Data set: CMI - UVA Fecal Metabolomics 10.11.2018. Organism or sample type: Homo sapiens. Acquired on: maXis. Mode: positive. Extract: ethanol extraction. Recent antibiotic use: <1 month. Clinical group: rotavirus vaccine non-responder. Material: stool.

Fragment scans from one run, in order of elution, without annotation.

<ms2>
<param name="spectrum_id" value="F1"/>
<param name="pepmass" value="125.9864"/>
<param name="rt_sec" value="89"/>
<mz>83.049 84.959 88.023 116.005 119.001</mz>
<intensity>121 999 125 57 34</intensity>
</ms2>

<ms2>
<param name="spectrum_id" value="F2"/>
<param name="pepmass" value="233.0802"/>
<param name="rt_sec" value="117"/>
<mz>82.942 84.058 84.959 85.027 91.072 100.993 112.076 120.081 121.092 125.987 130.052 144.000 144.961 147.059 162.066 163.023 165.048 174.997 181.039 192.997 207.028 233.082</mz>
<intensity>152 136 343 531 93 185 93 101 122 147 93 231 191 142 117 218 120 324 117 103 120 999</intensity>
</ms2>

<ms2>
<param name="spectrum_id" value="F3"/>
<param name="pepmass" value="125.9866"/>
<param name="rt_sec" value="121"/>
<mz>84.937 84.960 85.033 99.045 102.970 108.047 109.025 109.101 110.034 118.974 123.015</mz>
<intensity>64 999 28 41 41 41 126 45 58 26 44</intensity>
</ms2>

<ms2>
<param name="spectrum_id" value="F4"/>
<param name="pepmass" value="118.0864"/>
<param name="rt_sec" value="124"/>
<mz>116.963 117.067 118.065 118.087 118.120 118.161</mz>
<intensity>62 75 77 999 55 30</intensity>
</ms2>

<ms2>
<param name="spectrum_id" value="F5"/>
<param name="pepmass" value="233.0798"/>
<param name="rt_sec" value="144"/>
<mz>84.046 84.960 85.028 86.095 87.100 97.065 105.034 120.040 143.999 144.960 145.109 146.025 159.940 162.969 165.006 179.003 190.964 197.080 199.065 214.120 215.024 233.078</mz>
<intensity>34 142 35 196 145 38 139 39 53 121 33 32 39 89 43 45 47 33 40 39 33 999</intensity>
</ms2>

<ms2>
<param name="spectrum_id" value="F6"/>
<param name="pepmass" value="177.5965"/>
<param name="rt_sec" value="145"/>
<mz>91.053 94.041 95.047 105.043 118.086 119.040 131.001 131.055 132.995 136.039 137.068 140.055 146.065 151.091 152.089 154.109 155.067 156.062 165.002 165.101 169.094 173.076</mz>
<intensity>85 145 90 90 90 118 108 103 230 85 83 188 120 150 125 98 999 90 108 85 88 85</intensity>
</ms2>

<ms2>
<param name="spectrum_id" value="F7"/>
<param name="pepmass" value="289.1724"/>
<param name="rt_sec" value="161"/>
<mz>98.060 116.071 119.050 123.045 126.056 130.051 139.039 141.103 142.123 143.125 147.044 158.095 161.061 165.055 169.098 176.057 195.114 197.130 207.070 213.125 266.151 266.187</mz>
<intensity>107 624 60 593 110 75 999 361 347 120 129 84 88 172 335 65 75 54 114 360 293 56</intensity>
</ms2>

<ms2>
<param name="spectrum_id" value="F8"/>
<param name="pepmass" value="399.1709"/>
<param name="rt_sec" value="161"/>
<mz>81.034 124.077 125.006 138.092 151.087 153.037 183.060 185.053 189.103 214.080 217.098 218.101 228.099 260.072 261.075 275.141 277.102 278.107 308.120 354.114 355.115 399.173</mz>
<intensity>96 60 556 101 128 158 610 51 70 123 473 77 49 445 47 112 999 133 370 749 120 335</intensity>
</ms2>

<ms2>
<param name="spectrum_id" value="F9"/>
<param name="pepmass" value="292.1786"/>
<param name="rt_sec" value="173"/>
<mz>94.041 97.067 116.071 118.087 119.034 120.084 122.065 136.062 137.063 139.115 151.043 157.075 158.097 165.096 169.099 190.122 235.097 238.112 245.195 249.164 290.164 292.180</mz>
<intensity>25 44 22 36 90 22 20 999 40 23 22 27 22 28 22 33 28 29 27 22 62 792</intensity>
</ms2>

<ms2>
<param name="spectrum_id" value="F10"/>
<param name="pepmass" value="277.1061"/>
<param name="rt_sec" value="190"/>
<mz>87.100 93.067 94.027 105.070 106.071 119.074 132.108 132.176 155.046 164.135 165.052 175.142 177.090 183.033 189.060 193.095 206.153 212.042 235.096 259.145 260.128 277.108</mz>
<intensity>43 51 42 121 62 42 45 49 46 51 55 41 45 45 62 45 45 45 90 45 54 999</intensity>
</ms2>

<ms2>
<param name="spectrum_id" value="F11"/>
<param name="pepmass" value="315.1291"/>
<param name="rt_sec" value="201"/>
<mz>85.028 105.033 149.061 150.067 199.124 209.118 210.101 211.091 212.092 226.109 227.118 229.082 239.079 241.135 247.089 255.110 255.164 269.130 270.113 287.141 295.193 297.126</mz>
<intensity>196 293 999 99 34 69 35 50 30 30 83 31 27 44 30 49 69 90 48 113 47 74</intensity>
</ms2>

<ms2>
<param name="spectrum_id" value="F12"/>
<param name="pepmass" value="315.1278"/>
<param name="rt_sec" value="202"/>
<mz>85.028 95.050 105.033 121.099 149.061 150.064 153.127 157.050 183.092 209.117 211.088 227.120 243.102 253.140 255.114 255.161 256.159 269.123 287.141 297.124 297.178 298.123</mz>
<intensity>211 35 227 22 999 69 54 46 27 51 34 74 23 24 86 158 48 33 97 27 24 25</intensity>
</ms2>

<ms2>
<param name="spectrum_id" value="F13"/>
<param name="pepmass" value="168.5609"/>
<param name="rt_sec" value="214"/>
<mz>81.068 93.036 94.063 105.034 106.037 109.064 112.988 114.033 117.091 123.078 130.987 135.058 143.985 151.029 151.064 155.033 157.051 160.994 166.058</mz>
<intensity>65 63 55 999 70 54 70 65 111 90 63 55 43 51 48 44 193 52 59</intensity>
</ms2>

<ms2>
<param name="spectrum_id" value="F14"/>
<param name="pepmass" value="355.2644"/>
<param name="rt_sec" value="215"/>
<mz>77.040 79.054 81.069 91.056 93.070 95.085 105.068 107.085 119.090 125.100 129.069 133.102 134.103 147.117 159.118 161.131 173.136 175.154 185.099 245.066 353.277 355.269</mz>
<intensity>185 280 274 203 166 133 259 137 211 158 145 286 187 149 174 226 290 174 164 195 187 999</intensity>
</ms2>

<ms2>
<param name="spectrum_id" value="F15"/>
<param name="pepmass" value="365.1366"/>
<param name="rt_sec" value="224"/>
<mz>82.947 95.086 109.066 119.086 121.101 122.062 126.039 136.123 147.117 159.082 163.070 164.075 166.126 170.055 219.140 246.160 256.186 260.171 333.199 363.186 363.210 363.241</mz>
<intensity>449 387 527 364 534 318 372 364 674 643 434 333 318 403 356 372 325 364 341 999 984 488</intensity>
</ms2>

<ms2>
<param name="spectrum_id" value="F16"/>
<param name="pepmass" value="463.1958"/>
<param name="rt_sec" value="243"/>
<mz>91.056 105.066 119.083 125.097 135.080 149.057 173.102 177.118 222.054 227.129 230.193 231.103 245.140 280.262 281.257 302.150 323.153 347.109 348.240 443.257 461.256 463.197</mz>
<intensity>30 21 41 29 23 31 22 30 20 71 25 28 21 82 27 20 22 60 21 42 102 999</intensity>
</ms2>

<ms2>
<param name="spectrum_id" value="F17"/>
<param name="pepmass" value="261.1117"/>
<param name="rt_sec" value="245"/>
<mz>81.068 89.026 113.072 120.082 124.041 131.004 135.030 137.065 145.082 176.040 177.060 178.031 179.023 180.989 190.902 191.001 201.145 219.161 225.151 229.076 237.068 244.310</mz>
<intensity>697 509 641 565 641 528 716 660 999 641 678 565 697 999 622 810 509 943 735 697 678 528</intensity>
</ms2>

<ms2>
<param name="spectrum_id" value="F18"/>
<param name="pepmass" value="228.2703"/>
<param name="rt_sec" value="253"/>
<mz>81.072 84.962 95.085 102.970 105.033 109.068 125.092 128.949 131.007 135.080 137.100 138.096 149.015 149.063 155.142 161.019 176.005 187.059 207.941 209.154 211.177 228.269</mz>
<intensity>67 78 94 37 108 43 64 40 39 37 41 40 38 237 34 34 46 38 40 38 42 999</intensity>
</ms2>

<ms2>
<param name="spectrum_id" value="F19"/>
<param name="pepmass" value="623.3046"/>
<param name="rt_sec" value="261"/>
<mz>93.069 107.089 121.064 121.102 125.093 125.992 168.077 187.108 209.081 227.131 229.140 232.107 243.938 265.941 282.886 301.174 307.188 319.191 620.370 621.391 621.434 623.306</mz>
<intensity>78 65 53 49 79 58 53 45 180 90 41 48 79 48 41 51 51 45 47 41 75 999</intensity>
</ms2>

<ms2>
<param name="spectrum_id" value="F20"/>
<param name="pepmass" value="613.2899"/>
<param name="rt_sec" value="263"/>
<mz>129.070 171.040 181.057 199.064 209.049 217.073 227.058 227.129 245.071 246.077 263.082 285.097 303.121 398.084 425.186 426.188 453.182 455.225 611.293 611.354 611.417 613.293</mz>
<intensity>49 51 62 56 226 51 157 169 269 41 229 96 54 42 252 45 63 43 117 107 53 999</intensity>
</ms2>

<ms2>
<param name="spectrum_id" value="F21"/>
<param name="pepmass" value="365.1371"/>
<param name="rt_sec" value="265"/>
<mz>102.065 105.035 120.080 134.985 152.994 153.999 162.977 167.079 167.110 180.990 182.000 185.140 211.093 215.021 223.074 237.055 243.102 311.126 329.669 363.218 363.310 365.138</mz>
<intensity>64 84 89 377 323 66 131 59 59 823 89 82 75 62 64 180 60 64 68 69 57 999</intensity>
</ms2>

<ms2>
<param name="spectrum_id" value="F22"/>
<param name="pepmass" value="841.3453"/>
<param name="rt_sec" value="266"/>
<mz>93.069 95.089 123.086 129.069 143.085 153.070 159.079 179.085 215.145 221.110 282.189 357.197 410.164 411.196 475.223 533.343 601.260 661.279 721.301 781.333 828.475 841.348</mz>
<intensity>86 56 58 78 93 65 58 112 85 62 54 60 56 60 92 59 102 127 65 90 62 999</intensity>
</ms2>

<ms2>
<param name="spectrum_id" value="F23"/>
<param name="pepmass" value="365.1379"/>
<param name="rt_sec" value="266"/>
<mz>81.072 119.076 120.081 127.004 134.988 140.119 152.993 159.046 162.982 163.070 171.102 180.992 187.084 195.098 199.002 237.052 241.078 255.068 293.116 363.181 363.224 365.138</mz>
<intensity>64 71 74 64 268 77 117 103 170 71 67 488 67 66 140 229 67 144 88 136 107 999</intensity>
</ms2>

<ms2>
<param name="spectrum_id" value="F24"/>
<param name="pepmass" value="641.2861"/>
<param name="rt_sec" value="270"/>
<mz>137.100 171.033 189.110 195.097 209.047 227.063 227.128 228.129 245.073 260.161 263.079 285.102 329.161 331.198 415.229 437.255 453.176 455.268 623.338 639.280 639.359 641.285</mz>
<intensity>61 85 91 61 159 199 494 57 444 61 171 58 59 57 73 67 198 63 77 69 100 999</intensity>
</ms2>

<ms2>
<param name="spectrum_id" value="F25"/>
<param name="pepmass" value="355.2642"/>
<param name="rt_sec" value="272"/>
<mz>81.069 93.071 95.086 105.069 107.089 121.102 131.085 133.103 135.118 145.100 147.118 149.134 159.118 161.132 163.148 173.133 175.152 195.140 215.178 221.153 275.201 355.269</mz>
<intensity>285 421 773 338 354 571 274 471 545 340 742 511 999 535 307 433 392 416 376 338 390 759</intensity>
</ms2>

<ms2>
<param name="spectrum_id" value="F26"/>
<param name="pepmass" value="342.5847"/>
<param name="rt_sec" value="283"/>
<mz>77.038 81.034 95.049 105.034 106.038 132.973 149.061 150.064 150.984 152.983 163.075 194.975 212.986 220.994 239.000 265.018 267.013 283.028 284.032 285.030 287.023</mz>
<intensity>88 42 26 999 96 40 696 40 34 27 63 43 67 22 57 79 26 474 42 69 24</intensity>
</ms2>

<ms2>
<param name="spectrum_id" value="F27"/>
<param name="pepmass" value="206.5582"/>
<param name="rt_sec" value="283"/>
<mz>77.038 81.032 95.051 99.078 105.034 105.061 105.088 106.037 117.004 132.977 158.152 160.992 164.968 166.001 177.127 179.006 179.982 180.006 184.008 195.049 197.015 198.014</mz>
<intensity>176 62 107 51 999 48 48 112 49 67 47 48 61 56 45 81 51 115 58 48 205 68</intensity>
</ms2>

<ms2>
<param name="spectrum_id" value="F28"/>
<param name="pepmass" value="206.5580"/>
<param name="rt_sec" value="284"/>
<mz>77.039 81.033 93.002 95.050 97.106 105.034 106.037 132.974 141.092 153.017 160.990 164.146 164.986 165.995 169.011 174.989 179.002 182.996 186.045 195.048 195.181 197.013</mz>
<intensity>104 26 33 54 32 999 50 34 30 28 297 38 30 37 28 30 126 48 40 50 37 176</intensity>
</ms2>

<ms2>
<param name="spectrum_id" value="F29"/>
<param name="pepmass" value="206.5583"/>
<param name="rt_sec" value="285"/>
<mz>77.039 81.034 95.052 105.033 105.070 106.037 136.967 160.990 162.998 165.988 176.986 179.004 184.012 197.012 198.024 199.976</mz>
<intensity>205 78 57 999 55 160 50 157 39 22 33 262 37 133 50 34</intensity>
</ms2>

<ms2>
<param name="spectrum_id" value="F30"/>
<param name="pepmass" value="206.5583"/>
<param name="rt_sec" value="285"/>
<mz>77.038 78.042 94.051 100.991 105.034 106.037 109.069 147.985 150.135 160.993 162.010 164.974 168.996 179.000 179.088 182.994 194.979 195.052 196.122 196.956 197.015 200.128</mz>
<intensity>90 32 24 40 999 54 27 61 29 102 29 27 56 105 36 24 57 26 37 24 121 29</intensity>
</ms2>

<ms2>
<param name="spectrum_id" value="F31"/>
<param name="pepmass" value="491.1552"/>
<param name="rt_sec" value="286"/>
<mz>95.051 105.034 117.000 132.103 149.060 152.117 160.990 167.076 179.003 197.013 215.024 251.047 266.165 310.152 334.098 335.103 337.099 371.081 389.094 458.730 476.320 488.351</mz>
<intensity>54 384 33 53 338 33 215 32 206 156 81 36 35 36 999 121 55 47 36 34 36 33</intensity>
</ms2>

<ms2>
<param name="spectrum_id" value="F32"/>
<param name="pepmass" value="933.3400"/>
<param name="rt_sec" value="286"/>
<mz>149.059 160.991 161.995 179.003 197.013 215.022 249.045 267.052 285.067 337.108 355.222 371.084 372.092 373.227 389.094 451.037 469.049 470.052 619.227 620.234 621.231 637.236</mz>
<intensity>102 290 40 247 151 62 40 76 71 38 36 69 39 77 46 264 299 66 999 349 91 116</intensity>
</ms2>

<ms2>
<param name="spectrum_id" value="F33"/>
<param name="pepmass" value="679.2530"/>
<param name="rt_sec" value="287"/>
<mz>149.059 161.100 179.003 197.008 199.152 209.131 223.144 227.131 240.154 286.148 337.106 338.106 365.138 365.196 366.138 390.101 469.044 619.227 620.232 635.202 677.199 677.386</mz>
<intensity>73 30 41 26 29 27 27 26 25 27 510 112 999 39 256 26 38 103 36 28 26 47</intensity>
</ms2>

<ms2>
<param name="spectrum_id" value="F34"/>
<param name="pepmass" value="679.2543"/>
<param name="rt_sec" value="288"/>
<mz>81.070 105.035 130.067 175.147 179.000 223.139 246.230 263.247 287.168 309.176 311.134 337.070 337.107 338.108 365.138 366.144 367.142 619.215 620.238 637.240 638.219 677.409</mz>
<intensity>48 57 36 39 95 39 38 39 50 49 37 44 534 95 999 138 41 65 39 59 50 39</intensity>
</ms2>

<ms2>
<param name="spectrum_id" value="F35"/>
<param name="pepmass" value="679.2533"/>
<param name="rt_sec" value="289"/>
<mz>95.085 109.100 135.116 141.126 149.059 163.064 179.179 193.087 245.066 245.231 263.240 267.053 337.107 337.272 338.107 338.273 365.138 366.143 367.144 619.213 677.168 677.358</mz>
<intensity>59 73 48 55 83 56 103 46 48 59 225 80 707 59 144 50 999 280 46 63 50 52</intensity>
</ms2>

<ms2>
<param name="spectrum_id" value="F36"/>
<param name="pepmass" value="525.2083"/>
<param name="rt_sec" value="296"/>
<mz>106.987 107.085 130.932 151.095 152.994 162.980 180.994 184.082 185.140 193.084 205.166 216.989 219.002 262.993 264.003 375.121 393.139 409.124 449.199 478.321 523.316 525.210</mz>
<intensity>53 66 53 51 73 69 124 71 76 71 59 97 77 153 65 74 76 51 102 60 72 999</intensity>
</ms2>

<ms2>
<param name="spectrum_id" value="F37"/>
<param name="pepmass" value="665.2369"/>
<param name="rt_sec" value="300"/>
<mz>89.060 133.088 145.064 149.059 165.083 175.103 184.075 221.138 223.125 253.107 293.144 337.104 338.108 348.931 349.238 351.123 351.222 352.124 353.120 438.332 532.097 663.373</mz>
<intensity>42 44 24 35 23 23 25 30 25 33 28 679 142 24 35 999 23 253 33 27 27 30</intensity>
</ms2>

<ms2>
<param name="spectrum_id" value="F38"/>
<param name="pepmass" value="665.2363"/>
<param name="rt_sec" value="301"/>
<mz>133.085 177.110 179.003 337.106 338.111 351.050 351.124 352.125</mz>
<intensity>22 36 31 548 111 23 999 176</intensity>
</ms2>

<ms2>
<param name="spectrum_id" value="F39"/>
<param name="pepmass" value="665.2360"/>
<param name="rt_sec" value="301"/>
<mz>89.060 102.068 146.093 337.108 338.111 351.122 352.126 353.127 663.343</mz>
<intensity>72 21 27 679 106 999 241 33 34</intensity>
</ms2>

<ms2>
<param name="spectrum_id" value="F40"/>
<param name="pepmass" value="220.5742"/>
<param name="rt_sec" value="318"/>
<mz>77.039 90.046 97.075 105.034 106.040 108.945 110.951 117.003 128.924 131.002 134.990 150.989 160.996 168.996 170.998 179.003 193.233 197.011 199.063 209.060 215.023 218.063</mz>
<intensity>87 94 69 999 77 83 77 56 98 75 54 71 87 69 83 133 69 212 58 69 164 112</intensity>
</ms2>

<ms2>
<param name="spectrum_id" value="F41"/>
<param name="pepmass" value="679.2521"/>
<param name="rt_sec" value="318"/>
<mz>337.106 338.110 365.138 366.141</mz>
<intensity>999 160 478 128</intensity>
</ms2>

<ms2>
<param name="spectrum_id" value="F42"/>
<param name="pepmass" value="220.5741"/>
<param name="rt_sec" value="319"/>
<mz>77.040 81.036 95.047 97.044 105.019 105.034 105.077 106.035 106.862 117.003 147.985 160.989 164.963 165.990 170.991 179.004 194.971 197.011 200.984 204.100 212.982 215.025</mz>
<intensity>88 102 214 109 126 999 173 211 82 99 116 238 221 122 116 99 88 184 75 156 85 296</intensity>
</ms2>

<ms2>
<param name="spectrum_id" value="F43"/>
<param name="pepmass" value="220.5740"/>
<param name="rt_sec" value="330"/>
<mz>77.040 80.058 95.048 102.969 105.033 106.037 112.991 116.998 153.139 160.993 163.077 179.003 181.006 182.977 195.145 197.013 198.015 208.038 209.065 212.987 215.024 218.068</mz>
<intensity>253 37 57 37 999 58 30 45 29 129 280 261 32 33 32 251 47 28 119 35 155 34</intensity>
</ms2>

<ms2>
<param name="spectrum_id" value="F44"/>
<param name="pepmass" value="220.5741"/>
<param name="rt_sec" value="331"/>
<mz>77.040 81.034 91.054 105.034 106.039 107.072 117.002 134.979 150.985 151.992 160.992 163.077 166.001 176.026 179.000 182.990 191.018 195.952 197.012 198.228 215.025 218.071</mz>
<intensity>112 55 32 999 46 34 85 40 69 34 103 77 35 33 122 37 31 41 211 46 190 63</intensity>
</ms2>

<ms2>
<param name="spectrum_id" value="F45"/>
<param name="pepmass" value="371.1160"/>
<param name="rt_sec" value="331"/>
<mz>77.037 81.072 95.049 105.034 106.037 163.077 164.079 277.033 293.028 311.061 369.140</mz>
<intensity>37 25 24 999 64 546 63 35 27 21 30</intensity>
</ms2>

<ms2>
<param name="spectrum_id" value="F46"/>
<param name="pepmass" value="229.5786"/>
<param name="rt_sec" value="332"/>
<mz>77.038 93.000 95.049 105.033 106.036 112.986 113.121 117.002 159.938 160.994 163.072 178.998 181.047 182.911 184.003 197.014 205.044 209.009 209.066 214.992 215.023 227.102</mz>
<intensity>127 44 92 999 70 70 61 39 47 177 40 128 67 47 39 431 41 39 107 44 399 49</intensity>
</ms2>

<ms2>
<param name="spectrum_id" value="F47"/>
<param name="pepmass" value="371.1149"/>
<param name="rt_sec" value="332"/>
<mz>99.080 105.033 106.035 107.087 121.104 131.084 133.086 153.021 163.076 164.989 196.125 215.022 215.181 221.006 225.189 232.120 293.029 310.173 317.010 335.295 345.216 359.688</mz>
<intensity>55 999 150 71 71 60 57 77 914 106 84 55 60 55 54 69 84 58 87 55 85 69</intensity>
</ms2>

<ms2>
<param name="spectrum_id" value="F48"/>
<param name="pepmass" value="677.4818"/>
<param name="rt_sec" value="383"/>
<mz>93.055 133.099 149.066 164.111 187.108 205.114 214.136 225.077 235.147 264.056 332.210 337.107 343.090 355.289 365.135 366.138 405.474 508.819 585.383 619.436 657.503 677.481</mz>
<intensity>9 9 11 9 8 9 9 10 10 8 9 53 10 12 71 11 10 9 9 11 9 999</intensity>
</ms2>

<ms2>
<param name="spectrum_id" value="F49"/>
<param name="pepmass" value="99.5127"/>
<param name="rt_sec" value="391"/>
<mz>84.938 88.005 92.947 97.009 98.007</mz>
<intensity>99 307 56 999 99</intensity>
</ms2>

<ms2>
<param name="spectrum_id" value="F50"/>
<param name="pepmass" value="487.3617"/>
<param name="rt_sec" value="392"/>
<mz>84.043 118.965 123.041 126.053 135.928 146.064 154.067 163.083 177.213 193.084 203.187 209.129 219.105 223.091 267.152 284.056 310.076 449.372 473.359 485.110 485.347 487.361</mz>
<intensity>25 31 24 24 36 33 24 33 23 30 25 32 23 30 27 30 23 24 23 193 66 999</intensity>
</ms2>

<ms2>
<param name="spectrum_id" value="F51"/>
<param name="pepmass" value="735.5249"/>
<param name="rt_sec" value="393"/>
<mz>81.032 81.072 157.108 160.989 181.012 194.008 209.125 221.097 257.029 271.019 276.122 319.065 355.225 355.259 406.178 444.174 455.254 473.287 522.263 643.470 733.456 735.521</mz>
<intensity>44 29 33 32 60 30 45 33 30 37 29 34 32 56 49 44 31 30 45 33 36 999</intensity>
</ms2>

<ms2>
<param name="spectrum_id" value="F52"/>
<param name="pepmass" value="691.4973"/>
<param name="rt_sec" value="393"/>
<mz>78.039 87.045 95.085 133.089 161.022 177.132 185.963 186.082 233.089 273.809 337.111 377.222 399.240 404.247 415.247 489.354 507.381 646.501 663.475 677.424 689.459 691.494</mz>
<intensity>21 17 25 23 18 35 21 23 20 21 27 30 23 19 26 22 42 20 20 18 34 999</intensity>
</ms2>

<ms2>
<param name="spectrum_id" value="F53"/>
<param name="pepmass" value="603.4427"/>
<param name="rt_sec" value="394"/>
<mz>95.049 109.103 120.091 135.077 146.082 153.089 160.092 171.123 191.988 193.084 255.082 261.112 325.273 359.181 366.146 454.146 466.191 489.271 514.712 587.137 601.673 603.442</mz>
<intensity>27 20 20 21 27 20 18 21 23 22 29 28 23 21 33 19 32 21 25 20 25 999</intensity>
</ms2>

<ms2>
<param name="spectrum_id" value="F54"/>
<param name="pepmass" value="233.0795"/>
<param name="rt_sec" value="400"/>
<mz>90.911 163.984 181.040 186.010 192.946 204.015 209.932</mz>
<intensity>894 815 762 315 999 736 526</intensity>
</ms2>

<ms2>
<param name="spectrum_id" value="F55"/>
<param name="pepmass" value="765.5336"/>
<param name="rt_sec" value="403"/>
<mz>80.947 82.074 83.115 117.057 133.083 159.092 161.104 169.093 201.162 230.857 341.216 366.177 386.178 403.158 449.297 507.369 537.246 578.374 659.516 762.502 762.948 765.535</mz>
<intensity>28 29 26 32 75 31 50 29 34 39 32 29 27 29 38 41 28 31 28 41 28 999</intensity>
</ms2>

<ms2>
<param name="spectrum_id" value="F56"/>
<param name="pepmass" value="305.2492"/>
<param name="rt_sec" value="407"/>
<mz>81.070 91.054 93.067 105.072 107.083 111.081 119.082 121.100 133.102 135.117 145.043 149.097 167.108 207.133 207.149 235.171 245.217 259.210 261.246 269.227 287.239 303.212</mz>
<intensity>350 663 547 343 758 306 452 773 365 598 365 423 321 511 357 437 335 999 467 343 693 401</intensity>
</ms2>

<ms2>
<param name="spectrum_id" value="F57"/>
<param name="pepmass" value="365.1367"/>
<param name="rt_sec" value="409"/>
<mz>89.061 123.044 136.995 142.978 147.122 157.050 168.044 188.159 192.014 201.177 208.107 221.025 238.950 243.100 283.115 303.158 309.190 319.192 320.017 346.892 363.289 365.136</mz>
<intensity>25 17 15 18 20 17 17 18 17 19 19 19 21 21 27 16 17 19 21 16 16 999</intensity>
</ms2>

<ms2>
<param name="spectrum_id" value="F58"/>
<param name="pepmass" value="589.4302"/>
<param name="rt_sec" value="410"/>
<mz>93.069 121.067 123.079 124.085 132.107 133.089 156.958 171.109 173.137 177.112 193.123 421.149 526.759 552.654 571.392 571.422 575.530 587.290 587.336 587.396 587.556 589.426</mz>
<intensity>59 44 29 38 31 42 29 31 35 41 31 35 33 30 31 34 31 31 33 36 44 999</intensity>
</ms2>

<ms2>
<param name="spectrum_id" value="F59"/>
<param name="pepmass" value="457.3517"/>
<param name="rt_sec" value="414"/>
<mz>82.942 95.084 99.083 108.085 115.056 123.067 139.078 143.107 176.112 245.118 253.108 254.974 258.098 261.202 309.124 325.174 347.331 365.288 383.319 395.328 437.326 457.353</mz>
<intensity>33 56 54 43 35 40 40 38 44 55 37 32 40 44 33 40 51 41 63 48 53 999</intensity>
</ms2>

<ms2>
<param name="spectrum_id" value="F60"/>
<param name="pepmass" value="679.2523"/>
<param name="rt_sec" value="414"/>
<mz>117.059 143.114 197.107 209.082 248.010 283.127 336.246 337.110 338.104 339.121 365.136 366.145 367.160 401.220 454.658 491.281 531.331 663.429 675.444 676.440 677.465 677.495</mz>
<intensity>65 54 54 81 58 58 63 657 183 55 999 149 71 51 50 53 66 54 53 88 54 65</intensity>
</ms2>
